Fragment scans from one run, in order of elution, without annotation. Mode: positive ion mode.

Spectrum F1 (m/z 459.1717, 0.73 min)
91.058, 27.7%
149.045, 14.7%
167.055, 78.6%
221.084, 17.6%
225.042, 77.4%
239.095, 100.0%
295.103, 13.1%
299.061, 70.1%
337.199, 14.4%
337.239, 13.2%

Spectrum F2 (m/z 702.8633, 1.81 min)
90.977, 10.1%
158.964, 21.5%
226.951, 100.0%
294.938, 4.9%
362.926, 13.9%
430.913, 3.1%

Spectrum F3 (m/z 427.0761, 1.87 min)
189.008, 14.6%
201.006, 14.7%
219.018, 13.5%
243.018, 15.5%
261.028, 100.0%
265.024, 13.5%
279.039, 65.3%
291.039, 16.8%
321.050, 26.7%
427.076, 14.3%

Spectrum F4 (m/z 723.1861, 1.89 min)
219.017, 6.9%
261.028, 60.4%
279.037, 23.8%
291.038, 20.0%
321.048, 40.0%
351.060, 23.0%
381.070, 52.8%
399.080, 62.0%
441.091, 100.0%
453.099, 8.3%

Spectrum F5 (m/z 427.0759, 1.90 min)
170.997, 10.1%
189.007, 14.6%
201.007, 13.1%
219.018, 10.4%
243.017, 17.2%
261.028, 100.0%
279.039, 57.0%
291.038, 15.1%
321.049, 28.1%
427.074, 13.4%

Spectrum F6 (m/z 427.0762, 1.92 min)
189.007, 13.2%
201.007, 13.7%
219.017, 13.3%
243.017, 20.1%
261.028, 100.0%
265.023, 11.2%
279.039, 59.4%
291.039, 22.8%
321.049, 34.1%
427.076, 16.0%

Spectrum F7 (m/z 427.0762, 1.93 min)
189.007, 12.6%
201.007, 11.6%
219.018, 14.8%
243.017, 14.2%
261.028, 100.0%
265.023, 12.1%
279.038, 53.1%
291.039, 19.2%
321.050, 34.5%
427.075, 11.7%

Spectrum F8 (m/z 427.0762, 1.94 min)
189.007, 15.9%
201.006, 15.8%
219.018, 11.1%
243.017, 16.4%
261.028, 100.0%
265.023, 12.9%
279.039, 58.2%
291.038, 13.6%
321.049, 30.3%
427.077, 11.1%

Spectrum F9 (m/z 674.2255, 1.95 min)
70.066, 100.0%
163.039, 23.0%
165.055, 18.1%
285.075, 9.4%
313.071, 8.1%
327.086, 11.9%
384.144, 12.4%
447.106, 5.3%
465.118, 6.3%
674.222, 15.7%

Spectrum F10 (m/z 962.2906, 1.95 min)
70.066, 100.0%
163.039, 40.6%
165.054, 23.0%
285.075, 12.5%
289.070, 6.3%
327.087, 12.5%
384.144, 32.2%
445.091, 6.6%
463.103, 7.8%
962.287, 22.5%

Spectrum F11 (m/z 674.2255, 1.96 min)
70.066, 100.0%
163.039, 21.8%
165.055, 15.8%
285.075, 8.4%
301.071, 5.8%
313.070, 8.2%
327.086, 11.8%
384.144, 10.3%
465.118, 8.7%
674.222, 18.4%

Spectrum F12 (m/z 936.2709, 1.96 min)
163.039, 10.7%
179.070, 14.4%
191.070, 9.2%
196.097, 11.8%
316.118, 12.1%
341.102, 15.7%
358.128, 100.0%
476.134, 11.4%
766.213, 11.8%
936.268, 23.8%

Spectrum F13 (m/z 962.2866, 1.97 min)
70.066, 100.0%
163.039, 32.3%
165.054, 25.2%
285.076, 17.1%
289.069, 7.9%
327.087, 8.8%
384.143, 36.6%
463.102, 10.0%
651.033, 7.7%
962.275, 21.4%

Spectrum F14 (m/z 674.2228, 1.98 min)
70.066, 100.0%
163.039, 27.5%
165.055, 15.8%
285.076, 11.0%
313.069, 7.6%
327.085, 14.6%
384.146, 8.8%
447.107, 6.5%
617.167, 7.5%
674.222, 25.3%

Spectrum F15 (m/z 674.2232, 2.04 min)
70.066, 100.0%
163.038, 25.8%
165.055, 23.2%
285.076, 10.8%
301.071, 10.2%
313.070, 8.3%
327.086, 10.9%
447.105, 10.2%
465.116, 10.0%
674.218, 28.0%

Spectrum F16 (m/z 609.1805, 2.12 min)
188.071, 25.6%
357.097, 94.2%
381.097, 20.7%
411.106, 28.8%
423.107, 22.9%
441.118, 53.0%
459.128, 100.0%
477.139, 77.5%
591.169, 16.6%
609.183, 40.4%

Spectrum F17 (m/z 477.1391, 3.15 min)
327.085, 32.0%
357.096, 100.0%
381.096, 28.7%
387.106, 9.7%
395.112, 13.2%
411.107, 32.8%
423.107, 30.1%
441.118, 69.3%
459.128, 75.1%
477.137, 56.3%

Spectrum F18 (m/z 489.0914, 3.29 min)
173.012, 7.9%
251.022, 16.6%
265.039, 12.3%
269.034, 18.9%
279.016, 8.0%
283.048, 11.2%
297.028, 11.7%
311.044, 13.2%
443.085, 100.0%
461.096, 33.8%

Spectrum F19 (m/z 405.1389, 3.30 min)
85.029, 3.2%
97.029, 3.0%
109.029, 2.7%
121.029, 100.0%
127.039, 3.2%
139.039, 22.2%
265.070, 16.7%
283.081, 17.6%

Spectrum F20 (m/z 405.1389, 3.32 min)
97.028, 2.5%
109.029, 2.9%
121.029, 100.0%
127.039, 2.2%
139.039, 22.6%
265.070, 15.1%
283.081, 14.9%
337.209, 2.4%

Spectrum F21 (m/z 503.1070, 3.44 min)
217.038, 7.1%
251.023, 12.4%
255.018, 10.3%
269.033, 13.8%
297.029, 22.0%
297.063, 6.6%
313.059, 8.7%
457.101, 100.0%
467.349, 14.4%
475.111, 12.7%

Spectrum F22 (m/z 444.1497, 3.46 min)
85.029, 2.9%
97.029, 5.4%
150.055, 4.6%
192.065, 100.0%
258.763, 2.9%
282.097, 49.3%
283.328, 2.5%
312.108, 4.4%
354.120, 13.2%
444.146, 64.2%

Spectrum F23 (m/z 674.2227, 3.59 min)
70.066, 100.0%
163.039, 21.4%
165.055, 18.2%
285.076, 11.4%
301.071, 6.8%
313.071, 8.4%
327.086, 9.3%
447.108, 6.3%
465.116, 11.1%
674.224, 21.0%

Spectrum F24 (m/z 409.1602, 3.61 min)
271.108, 3.2%
283.061, 1.7%
287.055, 2.9%
313.119, 2.9%
341.112, 4.9%
349.140, 2.0%
359.126, 1.7%
373.138, 14.0%
391.150, 36.4%
409.158, 100.0%

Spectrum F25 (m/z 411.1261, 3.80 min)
63.976, 1.1%
82.875, 1.3%
156.870, 1.1%
203.054, 2.0%
249.111, 4.9%
337.247, 1.5%
353.156, 13.1%
411.127, 100.0%

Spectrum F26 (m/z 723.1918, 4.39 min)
271.060, 100.0%
295.059, 16.4%
301.091, 10.7%
313.070, 52.2%
337.069, 33.8%
367.082, 15.1%
379.081, 14.2%
397.091, 30.1%
415.101, 37.5%
433.114, 40.3%

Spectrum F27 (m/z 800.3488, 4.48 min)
124.076, 93.2%
262.107, 51.6%
286.128, 18.5%
370.165, 24.5%
396.144, 14.5%
414.154, 89.6%
442.171, 18.0%
510.270, 31.6%
648.302, 19.6%
800.349, 100.0%

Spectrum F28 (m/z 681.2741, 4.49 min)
234.086, 3.0%
275.139, 3.1%
291.120, 37.2%
301.118, 10.2%
319.129, 19.6%
337.139, 3.5%
373.139, 5.5%
469.168, 7.7%
606.229, 2.0%
681.272, 100.0%

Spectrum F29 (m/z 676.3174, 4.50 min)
167.070, 100.0%
193.086, 9.7%
209.081, 3.0%
211.096, 21.6%
241.106, 2.9%
267.123, 7.8%
285.133, 20.4%

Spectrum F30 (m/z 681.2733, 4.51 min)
189.051, 2.2%
234.085, 3.3%
275.139, 6.0%
291.120, 41.0%
301.119, 12.4%
319.129, 19.7%
337.139, 4.5%
373.138, 6.8%
469.169, 5.9%
681.272, 100.0%

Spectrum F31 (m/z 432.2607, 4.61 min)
123.081, 100.0%
181.122, 19.1%
225.148, 68.0%
283.060, 15.7%
313.070, 43.4%
337.071, 27.3%
367.078, 21.5%
397.092, 40.6%
415.102, 66.7%
432.259, 53.7%

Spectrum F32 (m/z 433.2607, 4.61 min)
283.060, 20.4%
295.060, 4.8%
313.070, 75.0%
337.070, 35.7%
343.081, 15.8%
351.086, 8.6%
367.081, 32.7%
379.081, 20.5%
397.091, 63.2%
415.102, 100.0%

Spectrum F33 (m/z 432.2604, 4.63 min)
123.080, 100.0%
181.122, 21.5%
225.148, 79.5%
313.070, 63.7%
337.069, 35.3%
367.081, 25.9%
379.082, 19.9%
397.092, 52.9%
415.103, 71.7%
432.259, 63.2%

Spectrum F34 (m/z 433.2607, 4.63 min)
283.060, 19.9%
295.059, 4.9%
313.070, 74.5%
337.070, 35.2%
343.081, 16.6%
351.086, 7.8%
367.081, 30.9%
379.081, 20.4%
397.091, 65.8%
415.102, 100.0%

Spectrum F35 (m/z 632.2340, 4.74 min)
123.044, 13.1%
131.049, 16.6%
147.044, 5.1%
163.075, 16.4%
165.055, 19.2%
177.055, 100.0%
301.107, 40.1%
311.092, 3.9%
329.102, 52.8%
453.155, 9.9%

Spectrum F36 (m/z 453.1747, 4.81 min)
123.043, 3.7%
165.054, 4.1%
177.054, 19.3%
185.041, 2.3%
203.052, 13.3%
291.120, 35.4%
291.153, 3.8%
301.105, 1.9%
409.180, 2.7%
453.168, 100.0%

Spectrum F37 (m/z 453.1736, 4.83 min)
121.028, 0.9%
143.031, 0.9%
185.042, 4.9%
203.052, 17.0%
229.119, 2.0%
247.130, 2.9%
273.109, 1.4%
291.120, 28.7%
409.182, 4.9%
453.171, 100.0%

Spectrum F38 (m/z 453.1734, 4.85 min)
121.029, 3.9%
122.031, 2.0%
177.055, 3.2%
185.041, 2.7%
203.053, 15.0%
229.121, 3.1%
247.129, 2.0%
291.120, 33.8%
409.183, 4.5%
453.170, 100.0%

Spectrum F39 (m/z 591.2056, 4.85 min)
160.013, 3.5%
234.088, 2.7%
305.064, 2.8%
321.058, 51.1%
323.073, 1.6%
379.100, 4.1%
393.099, 1.9%
429.116, 36.3%
561.197, 3.1%
591.206, 100.0%

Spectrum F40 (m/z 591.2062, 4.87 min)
104.955, 2.8%
137.059, 3.6%
209.757, 3.0%
269.032, 3.8%
321.058, 10.9%
390.895, 3.6%
416.141, 3.2%
429.117, 100.0%
443.138, 3.8%
591.203, 32.9%

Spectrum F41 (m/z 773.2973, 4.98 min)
112.125, 4.5%
189.052, 9.0%
203.068, 9.2%
414.165, 18.0%
415.171, 34.2%
520.555, 5.2%
563.222, 28.6%
575.748, 5.1%
593.236, 9.2%
773.299, 100.0%

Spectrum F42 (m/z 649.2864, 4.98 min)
257.129, 37.0%
275.139, 100.0%
313.070, 10.2%
617.261, 64.1%
631.272, 10.1%
649.285, 52.5%

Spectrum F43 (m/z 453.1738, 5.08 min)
143.032, 0.8%
185.042, 1.1%
203.053, 12.0%
229.120, 2.7%
247.130, 1.3%
273.109, 2.0%
291.120, 37.7%
291.153, 2.9%
409.182, 4.0%
453.171, 100.0%

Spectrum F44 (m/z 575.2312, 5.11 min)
185.042, 2.7%
203.052, 3.9%
327.214, 15.0%
395.166, 4.7%
413.178, 100.0%
413.246, 3.7%
575.228, 68.5%

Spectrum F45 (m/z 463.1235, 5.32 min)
287.055, 100.0%
313.071, 19.5%
315.050, 86.2%
343.081, 41.4%
367.080, 33.6%
413.086, 44.4%
427.101, 46.0%
431.096, 54.3%
445.113, 53.7%
463.129, 90.9%

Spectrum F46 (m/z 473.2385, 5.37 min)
69.034, 13.8%
83.050, 90.8%
101.060, 63.5%
109.029, 12.2%
129.055, 34.3%
147.065, 100.0%
147.117, 24.0%
165.127, 18.8%
311.185, 11.5%
473.234, 93.8%

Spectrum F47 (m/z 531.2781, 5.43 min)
158.081, 3.1%
265.177, 3.0%
283.188, 100.0%
369.225, 34.4%
531.280, 36.8%

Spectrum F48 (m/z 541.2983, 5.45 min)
165.088, 1.2%
177.088, 10.2%
195.099, 6.2%
207.099, 30.8%
269.135, 1.8%
283.151, 31.5%
301.162, 5.7%
315.178, 2.7%
497.236, 3.0%
541.298, 100.0%

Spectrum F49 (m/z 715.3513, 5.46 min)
77.930, 5.8%
307.982, 5.0%
317.676, 5.5%
337.342, 6.6%
337.375, 6.9%
469.204, 18.0%
487.212, 14.5%
698.555, 5.7%
715.349, 100.0%

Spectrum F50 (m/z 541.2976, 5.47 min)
177.088, 19.4%
195.098, 11.9%
207.099, 63.7%
253.141, 3.4%
269.136, 3.4%
283.151, 45.8%
301.162, 5.6%
315.177, 3.1%
497.237, 6.0%
541.299, 100.0%

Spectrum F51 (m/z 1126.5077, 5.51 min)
139.039, 100.0%
163.039, 47.2%
193.122, 17.1%
205.049, 29.2%
211.132, 23.2%
283.082, 26.3%
285.171, 33.8%
301.092, 43.9%
315.159, 20.5%
749.354, 23.4%

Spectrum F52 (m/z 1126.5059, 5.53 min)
139.039, 100.0%
163.039, 65.8%
193.122, 17.2%
205.050, 21.1%
211.132, 27.8%
283.082, 29.9%
285.169, 45.1%
301.092, 47.6%
447.181, 15.2%
749.350, 21.6%

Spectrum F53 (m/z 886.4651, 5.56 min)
193.122, 21.5%
211.133, 12.9%
267.130, 7.1%
267.159, 100.0%
285.169, 12.9%
367.227, 10.2%
385.237, 9.5%
433.257, 8.6%
459.273, 76.0%
477.284, 40.6%

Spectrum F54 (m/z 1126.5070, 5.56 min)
139.039, 100.0%
163.039, 66.3%
193.122, 20.3%
205.049, 27.1%
211.133, 29.6%
283.081, 26.7%
285.170, 37.4%
301.091, 42.7%
315.159, 20.8%
447.180, 20.1%

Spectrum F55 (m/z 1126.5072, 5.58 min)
139.039, 100.0%
163.039, 72.7%
193.122, 21.4%
205.049, 29.7%
211.133, 38.2%
283.081, 24.4%
285.170, 50.7%
301.091, 53.9%
447.182, 24.5%
749.360, 21.7%

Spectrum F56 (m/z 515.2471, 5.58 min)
227.052, 21.2%
245.063, 19.3%
249.052, 78.0%
267.062, 75.6%
271.042, 60.9%
289.053, 59.5%
363.069, 20.7%
407.058, 38.8%
471.126, 100.0%
515.247, 42.1%

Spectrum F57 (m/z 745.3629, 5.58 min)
250.286, 3.5%
299.143, 3.2%
337.312, 5.2%
469.204, 21.5%
485.202, 6.4%
517.226, 11.7%
671.322, 3.8%
685.344, 6.0%
713.332, 22.8%
745.360, 100.0%

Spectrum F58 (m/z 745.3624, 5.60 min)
129.866, 7.8%
130.940, 6.0%
139.884, 5.9%
446.988, 6.8%
469.203, 26.2%
485.199, 7.2%
511.837, 8.2%
517.221, 11.3%
713.334, 25.3%
745.360, 100.0%

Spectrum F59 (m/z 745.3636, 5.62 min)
87.998, 3.8%
253.259, 3.8%
268.786, 3.5%
469.203, 15.8%
485.201, 8.7%
517.226, 9.2%
713.334, 26.4%
745.362, 100.0%

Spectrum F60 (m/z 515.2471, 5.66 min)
85.028, 5.8%
127.038, 2.7%
249.051, 1.9%
271.042, 2.2%
283.060, 2.5%
307.096, 2.2%
335.090, 11.9%
353.102, 83.5%
471.256, 2.9%
515.243, 100.0%

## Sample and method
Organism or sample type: Ochna multiflora
Instrument: Orbitrap Fusion
Material: leaf
Setting: botanical garden, adult live plants
Study: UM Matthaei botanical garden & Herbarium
